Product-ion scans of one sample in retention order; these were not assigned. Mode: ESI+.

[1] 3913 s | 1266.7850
LARGE (>40%)	1249.626 1250.346
MEDIUM (10-40%)	611.448 628.535 648.530 659.605 690.463 707.272 851.755 901.883 933.978 970.096 986.238 1024.855 1029.825 1068.099 1080.843 1091.835 1099.673 1127.473 1177.862 1191.869 1208.393 1215.977 1222.551 1223.232 1227.242 1252.917

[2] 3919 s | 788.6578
LARGE (>40%)	184.034 770.811
MEDIUM (10-40%)	185.085 292.289 434.380 478.541 605.809 730.906 758.900
SMALL (<10%)	196.116 274.830 278.181 310.204 320.276 353.340 440.076 496.526 504.405 506.522 507.447 512.655 690.646 726.018 752.795 772.007

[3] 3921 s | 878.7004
LARGE (>40%)	184.019
MEDIUM (10-40%)	737.727 819.762 835.663
SMALL (<10%)	185.100 467.408 592.558 604.732 631.424 695.761 755.725 818.607 820.836 836.484 860.358 861.712 869.279

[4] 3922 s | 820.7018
LARGE (>40%)	184.073
MEDIUM (10-40%)	98.096 185.076 186.078 467.372 820.699
SMALL (<10%)	95.086 101.086 109.101 125.000 189.949 191.131 241.879 390.956 425.325 441.781 551.502 556.209 602.174 652.570 724.357 745.214 799.311 802.691

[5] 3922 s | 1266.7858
LARGE (>40%)	339.171 825.639 950.610 954.990 959.857 1170.420 1191.133 1206.305 1208.798 1224.146 1248.318 1249.220
MEDIUM (10-40%)	390.130 533.518 547.384 561.436 655.448 824.759 859.805 1011.067 1038.820 1056.702 1147.127 1149.052 1165.525 1181.549 1211.307 1221.233

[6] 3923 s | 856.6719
LARGE (>40%)	715.792
MEDIUM (10-40%)	184.063 600.589 838.882
SMALL (<10%)	227.132 233.073 467.657 511.603 518.780 528.578 573.363 574.452 585.724 599.648 615.946 645.468 649.117 713.790 733.931 759.770 769.537 772.456 797.528 808.063 813.560 838.184 839.861 847.386

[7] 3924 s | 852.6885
LARGE (>40%)	793.669 809.668
MEDIUM (10-40%)	183.974 711.679
SMALL (<10%)	291.112 410.235 441.280 484.202 570.591 583.931 628.828 646.621 647.829 665.014 669.700 689.901 729.719 754.884 792.750 810.463 834.619 835.949 843.117 850.431

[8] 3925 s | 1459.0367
LARGE (>40%)	610.431 654.788 765.827 853.601 867.654 1083.291 1128.545 1211.496 1265.145 1383.713 1399.409 1401.657 1442.307
MEDIUM (10-40%)	493.433 575.467 601.515 865.763 875.374 885.599 892.590 897.612 908.784 1225.138 1284.225 1365.621 1367.875 1373.039 1441.158

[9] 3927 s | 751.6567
LARGE (>40%)	184.073 653.492
MEDIUM (10-40%)	185.077 186.077
SMALL (<10%)	91.054 94.896 95.086 101.066 113.928 124.999 131.084 146.981 164.851 187.082 221.862 248.140 278.053 324.776 327.174 345.192 387.285 391.061 606.323 669.224

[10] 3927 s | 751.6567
LARGE (>40%)	183.971 653.526
MEDIUM (10-40%)	184.949 364.234 365.350 390.245 391.357 627.661 654.629 709.524 733.710 734.533
SMALL (<10%)	185.954 361.211 387.281 388.360 392.310 605.662 610.630 628.579 691.546 692.541 693.505 694.524 707.596 708.586 732.647 735.476

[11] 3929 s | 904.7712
LARGE (>40%)	184.071 846.749
MEDIUM (10-40%)	763.761 845.654
SMALL (<10%)	184.975 377.295 425.350 464.534 467.238 520.381 521.439 577.706 592.522 622.576 645.745 664.641 691.009 721.632 722.734 751.512 782.684 810.902 844.888 847.676 861.887 869.137 886.596 887.735

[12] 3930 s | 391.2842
LARGE (>40%)	113.040 148.966 279.224 373.333
MEDIUM (10-40%)	166.992 247.115 261.208
SMALL (<10%)	154.088 175.006 185.167 193.133 201.159 219.249 230.197 246.151 253.037 267.267 274.770 280.880 291.350 299.281 306.220 309.193 317.255 327.238 331.387 334.318 375.227

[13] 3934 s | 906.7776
LARGE (>40%)	355.139 429.169 847.744
MEDIUM (10-40%)	341.092 624.583 651.000 765.822 846.793 848.880 888.092 888.883
SMALL (<10%)	184.058 281.068 493.306 503.145 538.379 550.302 619.741 680.572 711.626 721.707 723.632 824.842 869.713 870.749 871.729 885.562 890.354

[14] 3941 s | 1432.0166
LARGE (>40%)	553.583 655.745 857.709 1346.850 1383.050 1414.279
MEDIUM (10-40%)	290.252 799.630 828.436 831.344 839.622 852.544 855.572 879.511 897.688 923.597 1037.961 1092.152 1094.942 1174.026 1175.691 1323.125 1366.034 1368.120 1370.903 1387.333 1388.647 1412.893

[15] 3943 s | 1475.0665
LARGE (>40%)	853.483 871.492 872.475 873.565 875.554 881.635 899.641 900.652
MEDIUM (10-40%)	575.615 576.616 599.677 600.557 601.700 602.638 854.549 855.597 874.556 876.615 879.606 882.542 897.587 901.597
SMALL (<10%)	603.704 604.628 718.616 880.483 1192.770 1220.984

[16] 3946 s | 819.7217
LARGE (>40%)	184.013
MEDIUM (10-40%)	185.031 519.696 721.745 760.579 801.914 802.652
SMALL (<10%)	377.361 479.581 481.076 537.686 551.650 554.348 563.544 592.600 622.878 624.696 635.088 636.566 637.474 695.783 705.546 722.720 735.117 758.767 761.805 799.771 816.217

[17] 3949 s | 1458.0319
LARGE (>40%)	853.807 1013.870 1307.403 1321.743 1439.528
MEDIUM (10-40%)	576.609 577.594 602.541 603.595 605.843 736.456 849.536 854.553 867.554 877.632 881.609 882.616 897.379 983.980 1029.036 1035.378 1257.193 1290.894 1362.162 1397.180 1398.625 1401.172 1414.013

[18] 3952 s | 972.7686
LARGE (>40%)	467.352 954.814
MEDIUM (10-40%)	353.316 383.254 439.440 465.368 492.470 557.530 617.519 638.548 671.433 770.665 796.586 814.742 830.878 916.774 937.356 938.758 939.792 953.788
SMALL (<10%)	355.163 437.467 483.465 515.435 561.425 637.427 784.517 936.053

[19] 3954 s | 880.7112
LARGE (>40%)	183.983 739.728 821.756
MEDIUM (10-40%)	598.516 697.658 820.859 839.941 862.345 863.054
SMALL (<10%)	184.987 311.331 497.368 542.623 573.796 575.540 606.777 623.511 624.660 679.692 717.754 721.325 799.500 808.777 819.512 822.730 837.171 837.786 853.265

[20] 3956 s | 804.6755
LARGE (>40%)	184.040
MEDIUM (10-40%)	185.066
SMALL (<10%)	186.010 414.398 482.287 504.435 505.563 511.524 575.677 591.446 593.671 619.627 620.730 655.878 663.675 720.011 730.589 743.271 745.590 760.635 762.815 768.697 786.644 792.812

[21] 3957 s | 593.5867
LARGE (>40%)	281.214 309.275 337.413
MEDIUM (10-40%)	127.121 141.147 155.118 169.115 183.226 211.175 225.255 239.193 263.332 297.345 353.366 399.119 574.695 575.615 584.361
SMALL (<10%)	137.078 151.097 164.943 179.189 193.238 221.150 310.225 351.394 532.544 535.491

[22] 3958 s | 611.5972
LARGE (>40%)	357.084
MEDIUM (10-40%)	281.040 355.008 356.064 526.345 576.241 593.440 594.666 595.609
SMALL (<10%)	216.181 221.197 257.191 314.102 330.362 374.018 387.363 401.192 416.878 421.464 476.237 524.484 526.964 528.432 540.652 552.576 555.396 579.218 589.136

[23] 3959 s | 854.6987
LARGE (>40%)	183.975
MEDIUM (10-40%)	811.731
SMALL (<10%)	185.085 574.644 671.651 712.873 713.771 794.822 795.589 810.691 836.799 837.585

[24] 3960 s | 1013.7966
LARGE (>40%)	955.054 995.128 995.797 996.666
MEDIUM (10-40%)	388.127 389.104 390.077 450.133 493.456 564.608 573.653 575.811 587.513 616.557 725.119 760.226 761.820 883.026 887.139 931.545 952.163 955.791 957.761 969.459 970.544 986.762 991.053 998.554

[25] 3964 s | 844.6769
LARGE (>40%)	184.051 588.611 826.301
MEDIUM (10-40%)	264.017 338.056 378.435 455.530 489.382 490.493 502.870 591.272 593.378 653.118 661.379 676.813 698.619 699.865 784.469 785.610 798.796 800.797 818.651
SMALL (<10%)	311.285 494.182 675.379 786.476 788.294 826.969

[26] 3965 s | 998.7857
LARGE (>40%)	493.396
MEDIUM (10-40%)	383.270 399.228 465.436 491.416 509.441 635.582 822.657 840.787 856.709 964.926 980.080 981.003
SMALL (<10%)	227.071 263.230 353.196 355.317 381.287 463.370 507.435 557.460 663.417 667.597 679.552 697.561 796.528 938.892 964.288

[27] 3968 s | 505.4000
LARGE (>40%)	379.450 487.410
MEDIUM (10-40%)	109.112 125.149 174.867 229.110 247.030 281.200 365.445 371.185 425.235 431.370 446.545 477.284
SMALL (<10%)	199.240 224.242 275.253 326.109 378.309 393.272 423.170 459.203

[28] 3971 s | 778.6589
LARGE (>40%)	184.073
MEDIUM (10-40%)	185.077 186.077
SMALL (<10%)	125.000 146.981 654.615

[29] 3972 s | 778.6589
LARGE (>40%)	183.998 654.733
MEDIUM (10-40%)	185.059 743.626 760.610 761.648
SMALL (<10%)	186.060 387.282 389.479 390.306 392.352 393.389 440.358 464.467 483.233 540.449 592.615 593.756 594.720 637.714 648.503 653.094 655.709 680.690 721.151 733.090 735.682 763.088

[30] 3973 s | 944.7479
LARGE (>40%)	925.954 926.712
MEDIUM (10-40%)	349.148 467.432 546.599 574.607 641.603 644.657 660.655 705.906 881.655 884.033 884.913 902.901 927.743
SMALL (<10%)	603.741 605.255 627.834 662.569 722.658 726.329 776.537 793.153 862.054 864.053 885.708 908.945 916.721

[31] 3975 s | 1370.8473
LARGE (>40%)	1353.989
MEDIUM (10-40%)	520.987 768.698 769.650 809.293 823.473 851.459 1080.027 1080.820 1090.995 1143.766 1190.428 1205.767 1241.945 1284.617 1298.301 1313.069 1327.360 1329.374 1355.093
SMALL (<10%)	415.424 529.458 593.597 675.867 895.724 1268.809 1291.918 1366.660

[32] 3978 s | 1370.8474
LARGE (>40%)	682.522 804.873 874.622 881.024 975.564 1102.463 1162.524 1311.095 1325.466 1326.893 1352.233 1353.226 1354.317
MEDIUM (10-40%)	518.435 563.336 604.685 644.296 675.612 731.418 768.551 781.525 792.807 972.860 1113.067 1203.395 1283.147 1320.482 1335.715

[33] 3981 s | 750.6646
LARGE (>40%)	184.073
MEDIUM (10-40%)	185.077 451.377 465.393 589.517
SMALL (<10%)	95.086 109.101 121.101 123.117 125.000 127.112 135.117 186.077 251.237 265.252 361.272 387.288 437.361 453.393 477.392 479.408 491.409 493.424 505.425 507.440 561.486 575.502

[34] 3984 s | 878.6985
LARGE (>40%)	184.020 819.664
MEDIUM (10-40%)	818.687 835.665
SMALL (<10%)	492.285 520.578 592.487 604.635 679.646 695.627 715.743 737.816 755.700 794.949 820.620 837.315 860.781 869.949

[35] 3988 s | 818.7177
LARGE (>40%)	183.973
MEDIUM (10-40%)	184.998 800.877
SMALL (<10%)	265.231 312.919 489.467 506.565 511.532 544.628 562.589 566.422 567.458 590.695 633.609 646.720 672.858 677.743 694.681 720.658 759.641 771.821 782.862 788.900 793.878 801.824 802.750 803.627 809.406

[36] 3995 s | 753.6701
LARGE (>40%)	364.370 392.302 393.257 655.534 695.504 735.524 736.578
MEDIUM (10-40%)	361.348 362.328 365.276 389.266 390.304 571.564 612.674 656.598 693.848 694.557 709.365 710.526 711.556 737.590
SMALL (<10%)	391.264 480.458 510.579 522.561 629.574 696.567 717.632

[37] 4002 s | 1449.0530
LARGE (>40%)	855.698 873.524 1431.225
MEDIUM (10-40%)	599.667 601.577 639.426 768.450 848.343 849.609 850.556 861.630 872.406 875.664 876.736 902.189 1374.502
SMALL (<10%)	574.500 576.492 614.255 652.613 728.425 871.524 874.609 928.345 1039.711 1367.202 1389.243 1398.370

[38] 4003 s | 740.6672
LARGE (>40%)	440.438 441.407 466.445 467.452 551.537 578.603 579.563 723.647
MEDIUM (10-40%)	439.454 465.457 468.468 469.445 494.477 495.453 522.592 523.523 550.553 577.610 722.660
SMALL (<10%)	412.469 493.481 496.468 497.551 521.523 549.543 580.331 681.557 682.570

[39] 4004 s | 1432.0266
LARGE (>40%)	852.669 853.627 854.521 1432.013
MEDIUM (10-40%)	578.457 579.553 580.629 848.623 851.398 855.700 870.627 1148.911 1389.341 1413.459 1414.148
SMALL (<10%)	577.406 582.194 845.686 897.561 965.864 1162.385 1220.885 1237.806 1371.213 1397.245 1401.918 1404.039 1414.942

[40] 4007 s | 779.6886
LARGE (>40%)	386.243 656.743 763.432
MEDIUM (10-40%)	343.312 348.184 398.446 505.450 516.918 550.253 657.702 662.955 663.873 721.617 737.552 740.550 762.734 764.555 770.229 774.720
SMALL (<10%)	256.163 258.833 261.229 422.415 424.452 576.575 648.069 658.323 768.203

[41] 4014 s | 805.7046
LARGE (>40%)	184.073
MEDIUM (10-40%)	185.077 186.077
SMALL (<10%)	91.897 154.872 170.205 207.964 231.985 362.825 365.035 397.744 412.748 476.001 543.295 550.096 623.488

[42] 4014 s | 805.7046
LARGE (>40%)	550.644 682.852 747.633 763.606 788.796
MEDIUM (10-40%)	184.161 185.073 186.023 283.298 493.461 497.359 505.613 522.611 549.529 621.434 623.895 647.811 650.591 662.803 663.757 692.727 709.647 746.788 748.806 764.493 789.601 790.464 798.160

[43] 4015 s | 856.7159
LARGE (>40%)	183.992
MEDIUM (10-40%)	185.030 797.796 839.087
SMALL (<10%)	186.066 515.362 516.360 536.740 573.471 574.479 575.537 628.535 665.758 684.825 693.873 712.621 715.870 743.798 769.683 782.135 786.114 794.212 796.696 799.017 813.698 822.720 837.683 840.074

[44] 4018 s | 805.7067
LARGE (>40%)	184.073
MEDIUM (10-40%)	185.077 186.077
SMALL (<10%)	104.107 125.000 187.080

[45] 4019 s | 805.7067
LARGE (>40%)	184.097 185.174
MEDIUM (10-40%)	186.130 455.335 493.712 531.695 549.501 553.367 647.594 655.790 661.727 662.655 665.591 709.514 710.540 744.379 745.710 761.213 763.517 787.662 788.632
SMALL (<10%)	633.661 635.842 666.663 681.682 747.446 782.932 796.771

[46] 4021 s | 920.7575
LARGE (>40%)	860.402 861.722 902.843
MEDIUM (10-40%)	467.420 491.570 501.528 507.388 575.601 577.714 639.076 664.441 735.880 737.780 757.789 764.813 774.706 846.874 862.694 884.742
SMALL (<10%)	295.135 589.459 622.587 640.460 748.698 763.731 835.896 861.041 875.196

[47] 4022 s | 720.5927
LARGE (>40%)	183.995
MEDIUM (10-40%)	595.412
SMALL (<10%)	185.035 463.519 469.292 537.535 579.543 593.374 594.448 660.558 685.618 701.871 702.751 703.759 711.325

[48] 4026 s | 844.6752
LARGE (>40%)	184.031 593.276 633.404 785.634
MEDIUM (10-40%)	383.167 409.134 437.331 481.571 489.435 491.356 506.330 562.706 569.755 587.757 615.974 617.597 619.707 671.635 698.704 713.168 720.721 738.350 813.031 817.687 819.347 826.318 826.962 833.260

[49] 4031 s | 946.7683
LARGE (>40%)	491.435 507.484 599.631 927.925 928.722 929.595
MEDIUM (10-40%)	461.447 492.586 520.467 538.549 575.437 643.500 648.154 742.756 759.779 761.918 769.672 770.782 789.019 790.928 800.451 824.905 883.853 886.153 886.852 887.648 903.782 911.884

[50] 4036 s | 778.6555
LARGE (>40%)	183.988 654.683 760.883
MEDIUM (10-40%)	185.021 479.474 481.557 493.507 507.476 519.658 521.588 522.557 535.554 575.651 589.617 719.721 735.766 743.780 761.793
SMALL (<10%)	504.767 509.415 536.695 548.048 561.679 563.331 603.488 655.489 720.736 748.936

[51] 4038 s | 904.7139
LARGE (>40%)	184.091 845.789 846.828
MEDIUM (10-40%)	309.341 464.506 492.476 520.595 523.663 604.830 620.599 622.516 623.941 633.933 638.633 648.769 662.521 710.264 721.566 722.296 732.811 819.393 844.646 861.022 861.758 868.990 886.163 886.929
SMALL (<10%)	580.180

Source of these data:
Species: Homo sapiens
MS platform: LTQ Orbitrap Velos
Sample: extract: MPLEx chloroform/methanol, organic phase (lipids); time: 36 h; material: cultured lung cells, lipid extract; strain: Calu-3; method: lipidomics LC-MS/MS, positive mode, C18 column, LTQ Orbitrap Velos; treatment: pandemic H1N1 influenza virus (Cal04)
Project: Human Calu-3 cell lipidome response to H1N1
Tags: omics, lipidomics, H7N9
